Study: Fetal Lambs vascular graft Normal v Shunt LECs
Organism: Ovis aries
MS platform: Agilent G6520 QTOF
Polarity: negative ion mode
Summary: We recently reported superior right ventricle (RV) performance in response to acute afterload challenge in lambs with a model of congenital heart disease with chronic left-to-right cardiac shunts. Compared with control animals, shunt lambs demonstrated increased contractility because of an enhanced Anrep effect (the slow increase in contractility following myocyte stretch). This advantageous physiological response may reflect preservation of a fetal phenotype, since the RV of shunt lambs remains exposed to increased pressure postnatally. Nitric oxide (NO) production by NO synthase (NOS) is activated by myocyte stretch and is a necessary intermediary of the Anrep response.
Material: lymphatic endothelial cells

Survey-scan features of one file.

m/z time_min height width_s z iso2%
468.895 32.08 8.2e2 36 - -
202.988 32.10 1.1e3 11 - -
438.861 32.10 9.9e2 8 - -
172.830 32.12 9.5e2 50 - -
544.965 32.12 8.9e2 81 - -
230.985 32.12 8.4e2 8 - -
807.987 32.13 8.9e2 10 - -
969.010 32.13 8.8e2 17 - -
434.877 32.13 8.7e2 9 - -
220.921 32.13 8.5e2 13 - -
216.924 32.15 1.5e3 42 - -
286.909 32.15 1.0e3 7 - -
249.150 32.15 8.2e2 10 - -
352.854 32.17 1.2e3 17 - -
182.966 32.17 8.7e2 5 - -
984.991 32.18 1.3e3 24 - -
181.003 32.18 9.4e2 23 - -
496.883 32.18 8.3e2 19 - -
440.851 32.18 8.3e2 18 - -
323.003 32.18 7.9e2 16 - -
412.842 32.20 1.5e3 23 1 -
222.026 32.20 9.0e2 44 - -
498.883 32.20 8.1e2 12 - -
280.234 32.22 1.2e3 13 - -
187.004 32.22 8.7e2 8 - -
230.989 32.22 8.0e2 6 - -
436.863 32.23 1.2e3 29 - -
241.972 32.23 9.0e2 74 - -
276.947 32.25 1.6e3 75 - -
292.891 32.25 1.4e3 41 - -
424.839 32.25 9.4e2 31 - -
233.045 32.27 1.6e3 33 - -
192.882 32.27 1.6e3 50 - -
319.230 32.27 1.1e3 22 - -
247.056 32.27 1.1e3 11 - -
1008.023 32.27 9.1e2 15 - -
185.154 32.27 8.7e2 19 - -
498.875 32.28 8.5e2 9 - -
203.000 32.32 1.2e3 7 - -
286.974 32.32 9.0e2 7 - -
252.903 32.33 1.2e3 28 - -
365.016 32.33 8.8e2 12 - -
249.155 32.33 8.0e2 7 - -
412.838 32.35 1.2e3 5 - -
968.999 32.35 1.0e3 61 - -
295.228 32.35 1.0e3 102 - -
187.008 32.35 9.4e2 27 - -
209.004 32.35 8.4e2 8 - -
350.843 32.35 8.0e2 7 - -
297.153 32.35 7.9e2 29 - -
286.912 32.37 1.3e3 58 - -
984.999 32.37 1.2e3 24 - -
422.846 32.37 8.9e2 6 - -
396.219 32.37 8.0e2 21 - -
445.191 32.38 1.3e3 22 - -
339.199 32.38 1.1e3 50 - -
249.976 32.38 9.4e2 30 - -
156.947 32.38 9.1e2 29 - -
208.934 32.40 9.3e2 41 - -
249.972 32.42 9.8e2 20 - -
780.027 32.43 9.8e2 29 - -
158.918 32.43 8.5e2 62 - -
1042.031 32.43 8.3e2 108 - -
304.987 32.45 1.6e3 67 - -
410.857 32.45 1.4e3 11 - -
241.216 32.45 1.0e3 81 - -
414.827 32.45 9.9e2 4 - -
882.998 32.47 1.3e3 165 - -
202.030 32.47 8.2e2 15 - -
350.848 32.47 8.1e2 8 - -
706.994 32.48 1.6e3 224 - -
293.183 32.48 1.5e3 62 - -
323.009 32.48 1.1e3 26 - -
172.829 32.48 1.0e3 29 - -
209.004 32.48 8.1e2 30 - -
194.935 32.50 1.4e3 36 - -
196.876 32.50 1.4e3 46 - -
220.922 32.50 8.1e2 17 - -
470.886 32.50 8.1e2 15 - -
429.246 32.50 8.0e2 17 - -
412.840 32.52 1.5e3 16 - -
468.891 32.52 8.5e2 10 - -
406.867 32.53 9.5e2 20 - -
422.842 32.53 8.6e2 5 - -
280.236 32.55 1.3e3 118 - -
361.010 32.55 1.2e3 15 - -
470.895 32.55 8.6e2 15 - -
193.034 32.57 1.7e3 8 - -
258.919 32.58 1.5e3 62 - -
135.971 32.60 1.3e3 79 - -
1042.037 32.60 8.6e2 6 - -
440.851 32.62 1.0e3 25 - -
361.014 32.62 8.2e2 17 - -
406.870 32.62 8.0e2 5 - -
293.187 32.63 1.3e3 11 - -
208.933 32.63 1.0e3 9 - -
807.982 32.63 9.5e2 13 - -
486.941 32.63 8.3e2 46 - -
155.946 32.65 8.0e2 33 - -
484.939 32.65 7.9e2 18 - -
